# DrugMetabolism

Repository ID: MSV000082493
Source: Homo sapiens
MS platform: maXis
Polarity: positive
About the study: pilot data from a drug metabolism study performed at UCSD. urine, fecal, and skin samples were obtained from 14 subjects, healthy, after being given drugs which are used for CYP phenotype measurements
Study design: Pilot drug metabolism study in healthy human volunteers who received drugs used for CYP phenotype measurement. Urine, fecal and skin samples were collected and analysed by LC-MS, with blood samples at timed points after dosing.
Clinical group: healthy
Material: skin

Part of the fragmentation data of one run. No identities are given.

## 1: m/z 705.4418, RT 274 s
365.136 100
366.140 21
702.939 11
133.083 10
177.111 8
703.443 8
221.138 6
89.055 5
291.233 5
199.124 4

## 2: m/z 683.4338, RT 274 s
133.083 100
177.110 73
680.923 54
221.137 50
89.054 46
681.432 45
291.232 37
680.400 30
199.124 28
247.205 26

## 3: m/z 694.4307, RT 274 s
133.083 100
291.232 53
177.111 52
89.054 52
694.438 37
247.203 36
232.131 35
166.088 34
254.143 32
188.102 32

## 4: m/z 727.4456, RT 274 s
724.956 100
725.460 78
133.083 56
177.110 49
291.233 30
221.137 28
724.427 25
89.054 25
265.165 20
247.205 19

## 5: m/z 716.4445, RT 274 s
133.083 100
89.055 56
177.110 51
713.410 43
716.446 37
166.089 36
713.914 34
188.102 30
291.232 30
232.128 30

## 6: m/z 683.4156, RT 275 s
683.409 100
680.929 12
681.429 11
133.083 10
177.111 9
221.137 7
291.233 5
89.055 5
680.399 4
199.125 4

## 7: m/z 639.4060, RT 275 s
133.083 100
177.110 84
636.902 66
221.138 63
89.055 57
637.402 49
291.232 48
636.373 36
199.124 33
247.206 32

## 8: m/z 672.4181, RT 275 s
133.083 100
177.110 65
89.054 65
291.230 45
672.419 44
232.131 43
333.216 38
188.101 31
166.089 30
669.384 29

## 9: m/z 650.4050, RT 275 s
133.082 100
89.055 73
177.110 48
291.230 46
166.088 45
650.405 40
451.232 37
254.143 36
188.101 35
144.075 34

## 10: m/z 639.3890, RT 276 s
639.382 100
133.083 11
636.904 10
177.110 9
637.405 8
221.138 7
89.054 6
199.124 5
291.232 4
155.098 4

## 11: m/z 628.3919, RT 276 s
133.083 100
89.055 88
177.110 80
166.088 62
291.230 61
210.116 56
188.103 45
625.356 43
451.230 41
311.201 39

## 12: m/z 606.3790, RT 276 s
133.083 100
177.110 47
89.055 45
291.231 45
188.102 39
166.088 39
232.130 37
210.116 36
144.074 35
451.229 34

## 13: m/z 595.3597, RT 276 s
595.356 100
133.083 12
177.110 9
592.877 8
89.054 6
593.378 5
221.137 5
199.124 5
592.350 4
155.098 3

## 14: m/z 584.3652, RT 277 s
133.082 100
89.054 88
177.111 77
581.334 58
210.114 34
232.129 32
166.088 32
144.075 28
291.229 27
451.230 26

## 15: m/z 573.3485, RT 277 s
573.343 100
133.083 9
177.110 9
570.859 5
89.055 4
221.139 4
570.333 4
571.367 3
155.097 3
199.124 3

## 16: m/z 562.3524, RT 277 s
133.082 100
89.055 86
188.101 67
177.110 59
166.087 56
232.130 56
451.231 49
543.477 41
495.256 40
407.206 39

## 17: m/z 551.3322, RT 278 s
551.331 100
133.083 10
177.110 7
89.053 7
548.323 6
155.099 4
165.089 3
291.231 3
221.135 3
548.825 3

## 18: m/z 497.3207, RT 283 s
497.319 100
133.083 17
177.109 10
89.055 9
495.387 8
221.135 5
327.202 4
494.312 3
85.096 3
495.317 3

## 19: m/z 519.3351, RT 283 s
517.371 100
519.332 35
133.083 2
89.054 2
177.109 1

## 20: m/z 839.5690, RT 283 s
839.569 100
837.553 2
835.617 2
836.613 1
836.473 1
836.538 1
835.515 1
133.080 1

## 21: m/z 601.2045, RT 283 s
601.205 100
381.094 9
133.082 4
177.112 4
233.076 4
479.173 3
583.443 3
598.393 2
599.374 2
89.053 2

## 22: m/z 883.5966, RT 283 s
883.596 100
879.644 2
880.646 2
133.081 1

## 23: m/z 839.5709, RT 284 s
839.569 100
835.623 1
837.549 1
297.244 1
836.629 1

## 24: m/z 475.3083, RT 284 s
473.345 100
475.307 37
133.083 3
89.054 2
177.110 2
472.799 1
472.295 1

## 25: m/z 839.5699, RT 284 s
839.570 100
835.616 2
836.620 2
837.625 1

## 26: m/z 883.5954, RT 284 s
883.595 100
879.642 2
880.645 1

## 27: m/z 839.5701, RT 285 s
839.570 100
835.616 1
836.617 1

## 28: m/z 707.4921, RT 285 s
707.492 100
705.478 1

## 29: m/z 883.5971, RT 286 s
883.596 100
879.641 2
880.641 1

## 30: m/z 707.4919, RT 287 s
707.492 100
704.545 1

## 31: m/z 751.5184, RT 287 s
751.518 100
748.564 1

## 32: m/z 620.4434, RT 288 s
620.443 100
540.008 2

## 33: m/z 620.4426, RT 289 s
620.443 100
540.006 2

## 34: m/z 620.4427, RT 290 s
620.442 100
540.006 2

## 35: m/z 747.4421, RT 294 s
445.234 100
446.236 28
447.240 5
389.171 3
315.101 1

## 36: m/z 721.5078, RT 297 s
721.508 100
719.486 1
133.084 1
355.283 1
719.426 1

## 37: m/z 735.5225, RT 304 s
735.519 100
733.444 6
733.492 5
732.481 4
733.370 2
421.221 2
731.450 2
732.423 2
669.433 2
111.119 1

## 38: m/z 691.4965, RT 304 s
691.497 100
689.478 10
451.269 9
688.474 5
688.517 4
349.153 3
261.103 3
687.929 3
166.088 3
687.447 3

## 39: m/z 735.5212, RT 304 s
735.523 100
733.452 7
733.488 7
732.427 3
731.978 2
731.492 2
337.108 2
266.166 1
177.109 1
733.958 1

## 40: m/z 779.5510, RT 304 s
779.550 100
777.535 4
355.284 4
451.261 4
777.462 3
776.521 2
775.493 2
775.583 2
337.103 2
776.401 2

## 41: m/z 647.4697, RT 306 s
647.471 100
337.108 11
645.444 4
338.113 2
644.443 2
369.320 1
645.694 1
351.205 1
137.087 1
157.102 1

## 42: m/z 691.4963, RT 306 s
691.497 100
689.470 3
510.425 2
689.416 2
688.457 1
227.124 1
672.464 1
89.054 1
452.265 1
338.112 1

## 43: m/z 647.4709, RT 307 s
647.469 100
337.103 14
645.452 3
338.107 3
644.442 2
645.401 2
403.258 1
645.895 1
644.400 1
645.706 1

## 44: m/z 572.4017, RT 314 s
569.402 100
570.407 58
117.086 31
157.106 28
365.134 23
569.348 18
337.103 16
570.349 15
273.175 15
186.124 14

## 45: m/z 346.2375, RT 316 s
150.053 100
208.095 65
132.041 32
346.238 10
151.054 8
190.083 6
83.080 6
209.100 3
148.071 3
151.101 3

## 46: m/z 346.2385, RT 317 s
150.053 100
208.096 74
132.041 46
346.239 14
209.097 11
151.055 9
164.080 7
151.096 7
89.053 7
190.085 5

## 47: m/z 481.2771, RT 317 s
481.276 100
479.265 84
479.343 49
443.355 35
444.355 20
401.345 14
478.312 12
425.342 10
207.106 9
251.164 8

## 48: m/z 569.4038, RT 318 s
569.405 100
567.393 27
567.327 17
566.404 15
115.072 9
81.026 8
269.139 8
385.226 7
117.091 7
255.191 7

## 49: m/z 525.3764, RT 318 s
525.377 100
523.363 11
522.597 9
523.315 7
337.275 7
522.387 6
93.067 6
522.367 5
224.979 5
523.603 5

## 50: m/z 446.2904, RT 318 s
194.042 100
308.149 95
176.033 22
443.335 15
446.292 13
262.143 13
148.035 11
444.341 10
309.151 8
146.056 8

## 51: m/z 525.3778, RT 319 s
525.375 100
523.367 27
522.595 11
523.595 10
337.100 7
175.134 6
505.408 5
217.128 5
171.098 5
449.251 5

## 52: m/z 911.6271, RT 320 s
911.624 100
907.630 12
908.614 10
909.543 4
468.273 4
446.305 3
907.551 3
908.714 3
149.057 3
344.323 3

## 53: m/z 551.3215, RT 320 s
551.321 100
549.309 6
549.374 5
477.241 3
548.362 2
449.252 2
207.132 2
451.270 2
549.457 1
143.103 1

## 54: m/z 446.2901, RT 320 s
194.043 100
443.330 57
444.333 34
176.032 34
427.359 30
308.151 24
95.083 20
290.139 20
262.139 19
411.356 13

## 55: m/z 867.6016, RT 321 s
867.602 100
551.317 25
864.606 7
863.609 5
863.512 4
298.110 3
865.536 3
865.601 3
523.364 2
177.113 2

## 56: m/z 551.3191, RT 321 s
551.321 100
549.302 9
549.374 5
548.397 3
451.268 3
477.249 3
478.252 2
421.186 2
450.280 1
449.248 1

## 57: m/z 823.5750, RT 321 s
823.575 100
820.576 3
819.569 3
821.513 3
819.618 2
819.988 2
821.572 2
509.350 2
175.130 2
481.334 1

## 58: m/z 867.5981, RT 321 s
867.598 100
551.319 37
552.321 18
863.593 14
864.588 11
436.252 9
865.604 7
298.107 6
405.306 5
280.099 5

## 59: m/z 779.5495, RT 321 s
779.549 100
775.550 4
776.547 3
775.510 2
777.542 1
133.082 1
777.497 1
89.054 1
775.458 1
776.493 1

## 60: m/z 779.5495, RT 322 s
779.548 100
776.595 4
775.545 4
776.509 2
777.529 2
337.104 1
775.972 1
776.470 1
777.467 1
465.326 1

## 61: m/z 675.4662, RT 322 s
675.466 100
365.135 26
337.105 15
673.451 10
672.428 7
672.474 5
365.169 5
672.929 4
672.536 4
366.135 4

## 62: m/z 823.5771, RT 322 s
823.575 100
819.581 18
820.566 16
821.548 13
365.139 8
820.473 6
819.980 6
425.346 6
321.304 5
366.139 5

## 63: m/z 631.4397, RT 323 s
631.441 100
629.447 20
627.439 5
628.452 5
215.148 4
611.474 2
333.171 2
317.219 2
335.220 2
456.382 2

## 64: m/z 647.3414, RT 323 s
647.342 100
337.106 31
645.435 6
338.107 4
644.448 4
527.396 4
108.080 2
528.386 2
250.114 2
527.626 2

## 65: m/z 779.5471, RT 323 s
779.550 100
776.548 23
775.560 22
777.554 12
775.961 12
337.104 11
463.323 9
777.509 9
423.322 8
777.474 7

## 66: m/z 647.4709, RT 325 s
647.470 100
337.105 9
645.430 2
567.451 1
644.436 1
338.111 1
644.502 1
644.380 1
108.082 1

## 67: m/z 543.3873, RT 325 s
543.389 100
541.402 21
275.091 3
540.363 2
324.235 2
506.310 2
523.396 2
522.695 2
83.079 2
215.129 2

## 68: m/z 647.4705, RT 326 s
647.470 100
337.105 33
645.458 9
644.470 6
249.185 4
645.384 3
645.330 2
205.080 2
218.114 2
217.100 2

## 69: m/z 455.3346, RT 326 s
455.336 100
437.342 17
453.329 12
452.328 4
438.347 4
123.112 3
439.355 3
147.112 2
163.150 2
229.187 2

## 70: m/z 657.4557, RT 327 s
657.454 100
655.443 4
321.227 2
133.098 1
654.365 1
654.557 1
581.324 1
345.159 1
482.229 1
531.213 1

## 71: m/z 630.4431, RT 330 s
117.087 100
186.122 98
215.146 73
627.446 68
273.188 50
233.172 41
505.336 40
175.132 39
630.448 35
81.025 32

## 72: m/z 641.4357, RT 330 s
641.434 100
325.195 10
639.411 8
337.101 8
639.370 6
638.438 3
215.145 3
175.125 3
115.068 3
638.353 3

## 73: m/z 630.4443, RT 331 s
186.122 100
117.087 62
157.099 55
215.143 43
244.169 27
233.172 26
505.340 25
175.129 23
627.454 22
447.295 21

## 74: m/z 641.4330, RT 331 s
641.434 100
337.104 5
325.199 5
639.468 4
639.439 4
117.087 3
638.434 3
638.593 3
638.958 2
639.869 2

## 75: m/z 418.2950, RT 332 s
138.052 100
236.125 77
125.093 52
280.153 41
218.116 36
120.040 21
418.294 19
276.199 15
281.155 12
139.055 11

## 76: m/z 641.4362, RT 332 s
641.439 100
325.202 7
639.426 7
337.098 7
638.430 5
639.359 5
273.188 4
639.462 4
630.944 3
149.066 3

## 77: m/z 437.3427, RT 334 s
311.276 100
437.349 82
149.095 20
173.134 16
435.274 15
175.145 12
155.105 12
177.154 11
365.314 11
419.359 11

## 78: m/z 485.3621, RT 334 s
485.365 100
483.377 33
482.369 27
483.310 9
370.157 8
209.114 7
265.255 7
468.390 7
177.108 6
200.142 6

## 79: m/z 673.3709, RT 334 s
670.457 100
670.956 93
673.368 74
671.459 59
365.142 13
671.096 9
233.194 8
337.114 8
670.794 7
175.127 7

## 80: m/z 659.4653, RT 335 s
657.487 100
215.143 54
657.433 48
563.377 46
233.174 40
656.502 35
656.460 33
117.085 32
244.163 30
621.417 25

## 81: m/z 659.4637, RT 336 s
657.476 100
215.145 89
117.087 64
186.123 63
175.132 54
244.164 52
273.183 43
656.434 32
233.173 31
389.243 28

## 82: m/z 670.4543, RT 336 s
670.458 100
667.452 12
667.505 11
668.457 8
668.443 6
215.148 6
325.192 6
366.126 4
244.162 4
117.088 4

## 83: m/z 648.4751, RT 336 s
337.104 100
175.133 18
117.088 16
233.173 14
204.153 12
166.125 12
338.108 10
108.080 9
645.492 9
137.104 8

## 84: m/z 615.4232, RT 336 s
613.466 100
87.037 66
229.140 53
612.509 28
612.440 23
175.136 21
186.123 19
359.200 19
233.174 18
597.506 17

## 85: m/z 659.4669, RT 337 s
186.121 100
117.087 79
657.489 77
215.143 72
244.163 65
175.132 45
273.186 42
233.170 42
505.331 39
389.248 39

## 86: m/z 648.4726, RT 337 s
337.105 100
175.130 35
233.172 27
117.087 26
204.152 19
645.471 15
99.076 13
108.082 12
291.221 11
262.192 10

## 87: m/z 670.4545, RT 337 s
670.457 100
667.793 8
667.449 7
668.468 5
668.132 4
667.509 3
157.099 2
667.373 2
215.147 2
401.218 2

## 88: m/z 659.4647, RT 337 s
186.122 100
117.087 94
215.144 78
244.166 72
273.186 61
175.132 48
657.488 33
157.113 32
447.296 31
657.459 31

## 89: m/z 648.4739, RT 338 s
337.104 100
175.131 33
117.087 28
108.081 26
233.173 25
137.103 19
166.125 13
204.154 13
645.473 12
291.220 12

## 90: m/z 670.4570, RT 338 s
670.454 100
667.503 8
667.787 6
667.446 5
668.504 5
244.166 4
668.467 3
117.088 2
667.979 2
271.077 2

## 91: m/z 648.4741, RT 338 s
337.105 100
175.132 32
117.087 26
137.103 26
108.081 26
233.174 25
166.124 20
204.154 13
115.072 13
338.109 12

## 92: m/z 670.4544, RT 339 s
670.454 100
667.495 12
668.518 6
365.141 4
668.112 3
175.129 3
145.127 2
667.794 2
214.136 2
201.122 2

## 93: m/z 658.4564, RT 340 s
655.428 100
185.115 66
655.934 63
115.070 54
243.155 48
387.236 35
186.119 35
175.131 34
156.092 31
215.140 30

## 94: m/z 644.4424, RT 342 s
117.088 100
200.120 64
175.135 58
641.443 58
87.039 53
108.083 50
229.142 44
81.025 34
201.126 31
644.437 30

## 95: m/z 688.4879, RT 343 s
186.121 100
117.087 73
685.463 53
215.146 52
447.298 45
244.162 43
157.100 39
686.451 34
505.339 32
331.211 27

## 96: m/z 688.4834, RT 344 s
186.122 100
244.164 74
175.131 67
215.143 57
447.290 51
157.099 48
685.446 46
273.186 41
117.088 40
302.708 31

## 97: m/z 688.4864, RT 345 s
186.122 100
273.188 76
244.167 76
215.143 74
175.130 62
686.445 57
302.210 56
117.086 54
157.101 50
505.331 47

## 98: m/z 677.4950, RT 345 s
365.136 100
175.130 42
337.104 35
117.088 34
108.082 32
166.126 28
137.104 25
233.174 25
204.151 17
262.195 12

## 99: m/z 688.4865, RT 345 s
186.121 100
215.144 93
686.451 91
157.102 90
117.086 82
244.164 80
447.291 68
563.380 68
175.128 60
686.947 54

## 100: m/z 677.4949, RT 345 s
365.134 100
175.132 62
337.106 43
233.173 34
108.083 30
366.136 29
117.087 28
137.103 23
204.152 20
166.125 19
